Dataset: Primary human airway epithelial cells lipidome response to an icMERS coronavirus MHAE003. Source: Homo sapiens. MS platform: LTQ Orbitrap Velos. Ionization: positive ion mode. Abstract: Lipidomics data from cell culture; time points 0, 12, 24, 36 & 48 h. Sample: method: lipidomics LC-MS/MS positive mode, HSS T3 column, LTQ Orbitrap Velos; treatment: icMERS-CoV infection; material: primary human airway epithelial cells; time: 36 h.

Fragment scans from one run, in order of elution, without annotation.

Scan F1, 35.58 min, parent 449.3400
Mass|norm. int. %
109.114|15
123.119|36
135.179|6
149.198|6
275.226|7
295.300|8
309.374|9
327.332|13
329.249|6
335.415|11
365.438|8
373.420|12
376.430|7
379.662|7
389.432|100
390.316|11
391.447|40
404.479|10
417.507|24

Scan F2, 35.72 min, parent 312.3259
Mass|norm. int. %
126.109|24
135.942|45
153.113|45
164.141|28
194.193|23
200.044|25
215.931|21
227.052|41
228.210|23
239.029|40
256.233|20
293.806|100
303.164|82

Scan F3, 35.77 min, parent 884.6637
Mass|norm. int. %
227.236|100
227.888|10
271.258|4
315.356|2
359.359|7
403.384|1
624.684|2
641.670|1
866.731|3
867.839|9

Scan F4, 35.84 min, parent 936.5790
Mass|norm. int. %
601.812|28
613.589|26
626.673|21
736.772|23
768.324|17
776.022|25
823.926|58
824.926|23
845.799|24
848.999|17
849.692|34
851.924|100
873.702|29
874.915|21
876.755|33
879.001|17
901.022|32
901.944|23
905.996|18
911.950|29
918.350|35
919.252|59

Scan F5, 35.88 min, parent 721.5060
Mass|norm. int. %
184.120|66
533.569|14
559.625|14
562.661|15
589.733|13
606.765|17
607.743|13
608.660|22
609.651|28
623.779|14
631.699|11
633.736|12
645.779|15
647.707|13
660.772|15
661.700|38
662.684|18
663.703|31
685.825|21
702.764|52
703.711|100
710.229|13

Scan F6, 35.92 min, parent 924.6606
Mass|norm. int. %
111.044|3
171.138|16
227.200|100
283.263|19

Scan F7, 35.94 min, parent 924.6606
Mass|norm. int. %
227.273|100
283.315|29
284.294|1
359.413|1
425.476|1
513.578|1
543.499|1
557.600|1
619.693|1
664.797|3
778.187|1
839.897|2
865.914|2
906.874|6
907.855|12

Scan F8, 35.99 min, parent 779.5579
Mass|norm. int. %
184.112|39
542.676|6
597.833|11
639.750|24
640.594|8
657.858|11
663.406|5
691.778|5
706.872|8
719.994|6
720.922|19
721.780|100
722.804|14
724.092|7
737.552|8
744.838|9
745.892|6
746.775|6
757.515|5
762.020|10
762.811|64
763.880|17

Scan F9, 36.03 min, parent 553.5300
Mass|norm. int. %
169.076|6
297.327|5
423.318|5
441.401|6
465.477|6
469.397|7
479.545|7
490.695|6
493.493|18
495.315|35
496.455|20
497.538|100
498.662|5
507.605|7
509.594|5
510.500|5
517.667|8
521.620|7
525.620|6
534.794|27
535.617|89
536.589|41

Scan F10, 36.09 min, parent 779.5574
Mass|norm. int. %
184.213|22
576.804|26
595.920|19
638.870|29
639.737|31
647.902|25
650.835|18
655.739|28
657.098|20
664.782|34
705.893|33
714.838|18
719.957|42
721.208|20
721.857|51
722.933|21
729.438|18
736.974|17
744.166|20
744.998|21
761.879|100
762.796|30

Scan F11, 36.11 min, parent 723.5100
Mass|norm. int. %
531.637|7
553.444|5
569.706|5
579.616|6
591.581|5
599.761|22
603.793|9
607.614|5
611.679|5
625.767|47
629.698|100
638.433|10
647.578|5
649.773|15
663.641|18
664.714|16
665.661|14
666.799|5
677.764|6
679.726|5
705.588|75
706.721|25

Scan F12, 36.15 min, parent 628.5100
Mass|norm. int. %
376.461|5
471.538|7
473.510|23
474.498|6
475.656|9
489.551|4
501.577|12
506.583|3
516.552|20
517.624|2
528.635|1
541.818|4
542.626|46
543.498|3
546.606|4
556.624|2
572.618|4
595.801|3
598.664|19
610.710|100
611.773|5
613.703|13

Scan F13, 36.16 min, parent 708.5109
Mass|norm. int. %
184.073|51
185.077|3
439.203|16
495.265|55
551.328|100
607.391|38
663.452|2

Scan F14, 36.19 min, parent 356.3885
Mass|norm. int. %
99.107|42
113.138|100
143.134|27
227.228|29
254.253|88
256.309|34
297.372|85
309.786|30

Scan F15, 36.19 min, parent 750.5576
Mass|norm. int. %
95.049|3
104.873|3
109.101|7
133.086|5
140.140|3
141.881|4
167.001|4
184.073|100
185.077|14
189.054|4
210.956|3
227.200|16
251.121|4
255.232|16
269.769|3
304.267|3
341.411|3
439.203|8
463.319|3
495.264|11
501.055|4
551.329|4

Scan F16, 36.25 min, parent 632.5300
Mass|norm. int. %
462.542|2
476.654|15
488.653|4
490.592|5
502.723|2
503.685|2
517.772|3
518.675|40
520.616|100
521.458|5
544.694|5
545.709|16
546.757|15
558.717|2
559.736|3
560.698|1
575.710|2
576.735|2
602.794|3
614.852|3
616.740|3
617.719|2

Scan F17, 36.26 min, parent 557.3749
Mass|norm. int. %
239.083|2
295.146|16
351.208|1
389.187|6
403.354|1
444.346|1
445.250|87
445.343|2
445.366|2
501.312|100
501.429|1
557.375|35

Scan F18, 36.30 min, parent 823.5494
Mass|norm. int. %
573.482|9
585.594|9
639.052|16
651.733|8
671.246|9
681.785|10
682.828|14
705.845|8
707.751|12
711.773|33
735.798|8
738.646|27
750.002|9
763.741|46
764.794|52
765.905|10
780.707|29
787.968|15
791.778|15
805.233|20
805.897|100
806.888|12

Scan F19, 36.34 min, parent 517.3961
Mass|norm. int. %
360.431|2
388.472|3
390.479|6
430.655|4
431.517|100
432.185|9
444.530|3
445.530|1
461.486|23
487.575|41
488.200|2
499.609|7
500.580|1
502.580|2

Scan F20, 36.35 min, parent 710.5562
Mass|norm. int. %
92.106|3
99.947|3
101.059|3
105.939|3
110.097|5
168.997|3
184.072|9
235.910|3
431.340|4
440.205|7
441.215|5
495.269|5
496.266|15
497.272|24
517.397|15
552.330|31
553.334|60
608.382|6
609.395|25
620.678|3
629.521|100
630.537|4

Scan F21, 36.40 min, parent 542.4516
Mass|norm. int. %
138.127|2
275.200|2
301.213|2
344.268|3
357.273|2
385.307|5
387.322|8
403.354|2
413.338|27
415.353|2
429.321|1
430.327|5
441.369|5
456.392|57
469.400|9
471.368|5
486.392|3
497.431|2
499.399|33
524.458|1
527.428|5
542.453|100

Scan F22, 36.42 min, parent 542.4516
Mass|norm. int. %
375.678|1
413.496|8
430.513|9
456.559|100
457.486|6
460.664|2
471.655|2
479.725|2
484.663|1
485.667|2
486.577|17
487.653|1
497.722|2
510.723|1
511.809|1
512.683|15
524.669|13
525.697|6
526.656|3
527.676|3
528.763|1

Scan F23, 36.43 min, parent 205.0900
Mass|norm. int. %
109.097|16
121.004|15
135.059|49
146.916|37
149.059|72
150.165|2
152.104|4
158.937|13
161.172|12
164.071|31
169.214|3
187.161|100

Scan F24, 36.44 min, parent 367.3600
Mass|norm. int. %
123.144|100
129.147|20
149.128|38
157.168|37
163.209|38
207.242|17
213.148|19
322.654|15
332.288|14
350.378|40

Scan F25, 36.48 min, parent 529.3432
Mass|norm. int. %
416.444|2
417.363|9
439.388|1
472.673|4
473.439|100
474.327|2
510.692|1
511.597|4

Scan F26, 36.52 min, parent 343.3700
Mass|norm. int. %
160.023|2
161.157|1
175.221|2
203.799|2
222.250|1
233.254|1
259.320|100
260.295|9
266.250|2
271.243|1
272.785|1
281.337|4
283.257|1
298.289|2
301.359|1
323.668|4

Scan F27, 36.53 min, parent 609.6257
Mass|norm. int. %
98.990|5
102.908|6
131.163|6
140.143|10
149.044|9
184.073|8
221.084|14
239.095|13
285.009|29
296.330|7
299.062|15
306.783|6
312.324|8
337.681|6
343.043|5
355.069|100
400.986|7
440.206|25
441.211|28
496.277|10
497.274|26
553.344|8

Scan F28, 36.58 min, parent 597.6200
Mass|norm. int. %
201.219|2
249.296|2
251.185|8
301.233|4
341.295|8
383.442|8
458.657|3
485.541|4
487.508|20
489.489|38
505.503|37
507.790|2
523.546|3
537.577|2
539.602|4
541.455|13
551.932|2
555.583|2
569.647|2
578.897|5
579.619|100
580.616|12

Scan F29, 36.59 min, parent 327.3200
Mass|norm. int. %
98.984|20
152.062|10
153.070|98
215.070|27
228.095|9
229.101|66
233.036|100
257.190|21
257.266|37
284.295|50
284.331|11
285.298|55
309.067|63
309.316|22
310.065|10
310.314|18

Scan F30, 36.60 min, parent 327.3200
Mass|norm. int. %
99.135|31
107.136|18
128.968|15
133.098|54
168.949|15
210.153|16
221.204|16
251.127|100
258.138|18
282.265|23
283.176|55
313.220|14

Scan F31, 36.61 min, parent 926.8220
Mass|norm. int. %
476.553|10
614.505|11
630.722|39
631.773|50
666.692|42
667.736|100
741.897|13
800.518|9
806.880|16
813.972|14
815.011|64
824.850|9
841.740|30
842.682|11
866.871|19
867.727|8
883.654|9
891.946|11
897.885|14
908.911|60
909.872|31
926.818|66

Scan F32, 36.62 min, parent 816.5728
Mass|norm. int. %
184.145|9
583.272|3
631.003|8
631.758|58
632.651|4
674.932|3
675.832|5
685.750|4
686.810|3
702.705|14
704.735|10
731.820|3
755.777|3
756.923|3
757.748|4
773.996|3
780.807|14
782.781|79
783.682|3
798.819|100
799.929|15
808.319|9

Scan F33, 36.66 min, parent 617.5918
Mass|norm. int. %
93.914|4
95.086|4
107.919|3
128.081|3
138.849|4
199.169|23
207.760|4
221.157|4
227.199|7
235.130|9
277.058|4
283.263|26
335.219|100
402.830|4
419.715|4
505.412|7
602.261|5

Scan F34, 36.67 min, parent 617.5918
Mass|norm. int. %
277.286|8
335.289|100
496.549|7
504.717|7
505.596|31
529.750|7
541.706|11
543.810|6
553.907|6
557.603|17
559.626|18
561.394|30
562.254|8
571.670|9
572.612|21
573.743|6
577.322|6
581.798|10
585.571|6
599.637|93
600.669|85
609.309|16

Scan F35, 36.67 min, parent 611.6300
Mass|norm. int. %
149.044|46
150.043|8
167.055|14
221.084|45
222.084|19
239.095|22
240.095|14
281.048|15
282.051|9
285.009|65
286.009|38
299.061|24
300.061|21
344.977|9
355.069|80
355.185|10
356.070|100
357.070|11
401.984|18
416.034|15
418.995|7
419.997|11

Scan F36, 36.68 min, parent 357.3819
Mass|norm. int. %
109.100|28
151.158|26
156.174|54
157.177|39
184.205|87
185.208|100
212.237|80
213.241|93
240.274|36
241.274|28
271.200|24
272.295|66
276.016|27
277.817|26
287.005|32
296.331|82
298.312|42
302.188|45
339.379|35
340.353|26
340.390|31

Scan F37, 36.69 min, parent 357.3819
Mass|norm. int. %
149.136|34
179.198|18
184.217|22
185.076|14
191.229|18
217.171|14
233.228|19
254.304|23
275.288|19
277.231|13
297.347|20
303.317|22
314.249|100
342.044|12

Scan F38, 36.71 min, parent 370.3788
Mass|norm. int. %
96.998|6
108.130|9
123.159|11
177.207|6
221.754|5
253.277|5
267.323|7
284.754|8
295.294|13
297.307|6
311.138|17
311.798|26
321.754|6
328.691|33
329.311|28
338.407|6
353.436|100
355.376|6
357.849|6

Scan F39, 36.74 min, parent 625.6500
Mass|norm. int. %
283.318|5
369.365|10
393.484|5
451.658|5
493.585|19
505.454|5
509.704|8
523.628|5
540.746|8
549.677|7
551.745|30
562.681|8
565.652|97
566.479|6
567.543|27
568.384|8
569.454|33
579.688|8
580.845|5
589.683|8
607.696|100
608.712|9

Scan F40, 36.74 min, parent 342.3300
Mass|norm. int. %
95.086|1
97.101|2
109.101|1
111.117|1
268.301|1
270.315|4
280.300|2
286.276|1
296.331|1
298.310|36
300.292|2
311.294|100
312.325|4
324.326|6

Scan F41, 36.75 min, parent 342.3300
Mass|norm. int. %
299.298|4
311.387|100
312.370|6
325.401|4

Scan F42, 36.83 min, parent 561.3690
Mass|norm. int. %
419.349|3
421.512|1
448.509|3
449.527|1
475.393|89
476.402|2
501.430|2
503.502|2
504.792|2
505.540|2
542.750|13
543.505|100
544.426|3

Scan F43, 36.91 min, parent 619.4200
Mass|norm. int. %
335.346|8
349.359|6
461.748|8
507.614|16
531.780|6
543.566|5
545.707|10
546.551|5
556.619|8
558.994|6
559.646|34
561.683|24
563.581|19
572.480|7
573.792|10
574.724|6
583.738|15
587.721|6
601.045|11
601.717|100
602.689|12
611.094|5

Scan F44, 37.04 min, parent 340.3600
Mass|norm. int. %
195.224|30
199.941|27
220.270|21
242.956|100
255.104|32
267.754|42
290.149|25
297.290|33
321.392|20
324.211|70
325.179|25

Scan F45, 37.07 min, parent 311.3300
Mass|norm. int. %
89.117|17
109.864|16
157.164|28
189.042|14
196.082|100
252.196|18
287.126|30
294.216|78
295.105|60

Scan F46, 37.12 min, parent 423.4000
Mass|norm. int. %
108.090|4
137.110|1
140.138|100
153.102|1
155.144|2
255.289|2
311.337|1
321.313|1
363.418|4
367.398|31
405.489|45
406.418|14

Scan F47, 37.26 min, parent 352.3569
Mass|norm. int. %
109.119|85
137.170|50
143.175|64
157.109|30
165.211|56
167.125|100
177.210|44
183.230|33
191.190|79
219.191|29
241.294|81
293.326|57
311.377|52

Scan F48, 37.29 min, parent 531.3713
Mass|norm. int. %
249.276|2
373.445|2
399.051|2
401.382|1
419.483|1
445.493|1
457.491|11
463.756|1
471.452|4
473.516|4
474.498|3
475.403|16
486.487|6
487.656|1
495.809|3
512.786|10
513.538|100
514.526|5

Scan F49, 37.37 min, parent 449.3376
Mass|norm. int. %
95.058|16
123.167|66
151.158|35
165.126|19
179.219|19
309.362|19
336.669|16
393.438|65
404.456|28
418.750|20
432.527|100
433.359|18
440.687|17

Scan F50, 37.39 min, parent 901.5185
Mass|norm. int. %
549.453|4
575.701|31
613.597|5
637.807|4
640.785|8
641.831|100
698.440|5
716.990|12
780.743|5
781.864|10
787.941|11
788.942|18
790.045|5
816.947|8
839.747|4
841.789|8
843.874|8
867.926|7
870.004|4
882.780|8
883.809|31
884.799|8

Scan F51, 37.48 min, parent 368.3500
Mass|norm. int. %
132.093|8
168.184|8
191.178|17
200.083|8
246.296|8
325.660|8
327.280|9
332.342|100
336.829|11

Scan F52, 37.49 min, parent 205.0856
Mass|norm. int. %
66.079|2
101.031|2
107.081|8
133.106|2
135.127|33
136.097|2
145.191|20
147.000|14
149.143|87
149.834|5
163.149|49
164.121|7
164.881|8
177.230|21
183.027|3
184.008|3
187.219|100
188.233|16
196.878|3

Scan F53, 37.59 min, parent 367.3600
Mass|norm. int. %
95.129|31
109.140|61
123.153|100
153.175|39
233.291|30
282.319|49
350.376|57

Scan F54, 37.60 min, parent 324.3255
Mass|norm. int. %
114.142|36
123.079|97
156.194|54
195.210|49
197.252|22
198.930|36
279.332|100
294.272|34
316.390|27

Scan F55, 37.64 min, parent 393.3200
Mass|norm. int. %
137.124|2
151.132|2
201.194|1
207.088|1
215.232|1
225.280|2
253.274|3
267.328|1
271.318|1
279.242|1
280.296|1
281.284|6
307.311|6
309.326|100
309.943|6
337.358|12
365.386|75
366.016|4
374.412|3
376.392|20

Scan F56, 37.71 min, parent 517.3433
Mass|norm. int. %
255.236|1
311.197|1
347.354|2
403.352|7
405.393|8
458.709|1
459.511|11
461.427|100
462.152|5
498.787|2
499.608|8
500.543|2

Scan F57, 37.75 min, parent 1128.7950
Mass|norm. int. %
227.213|15
255.247|100
256.161|4
271.308|3
299.321|3
315.320|1
331.311|1
359.326|3
375.323|1
387.363|4
403.490|1
487.538|1
531.551|1
559.590|3
585.654|1
645.700|1
823.819|1
857.805|2
885.807|1
929.848|1
1110.734|3
1111.968|41

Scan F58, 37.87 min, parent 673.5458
Mass|norm. int. %
364.392|23
390.474|4
475.655|10
477.454|11
501.655|8
502.590|41
518.499|16
534.606|4
557.738|7
560.674|9
561.621|100
599.796|14
601.718|6
610.704|4
613.708|88
614.746|26
615.632|8
617.501|26
628.799|6
654.930|9
655.750|25
656.818|7

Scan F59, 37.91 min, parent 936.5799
Mass|norm. int. %
645.926|23
669.726|40
673.762|36
678.718|29
750.670|40
796.868|100
819.419|27
823.943|49
824.855|56
851.892|43
856.874|22
877.889|30
892.491|26
900.712|58
904.838|24
908.490|23
914.174|28
916.330|33
918.008|69
918.935|71
919.767|59
927.494|23

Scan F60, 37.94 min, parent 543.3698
Mass|norm. int. %
281.257|3
337.405|8
377.462|3
430.429|3
454.821|3
461.511|4
480.680|6
482.762|4
484.754|4
485.556|13
486.565|11
487.502|100
497.549|13
498.542|62
501.872|3
506.764|3
507.836|3
511.750|3
513.607|2
524.709|35
525.641|68
526.465|15
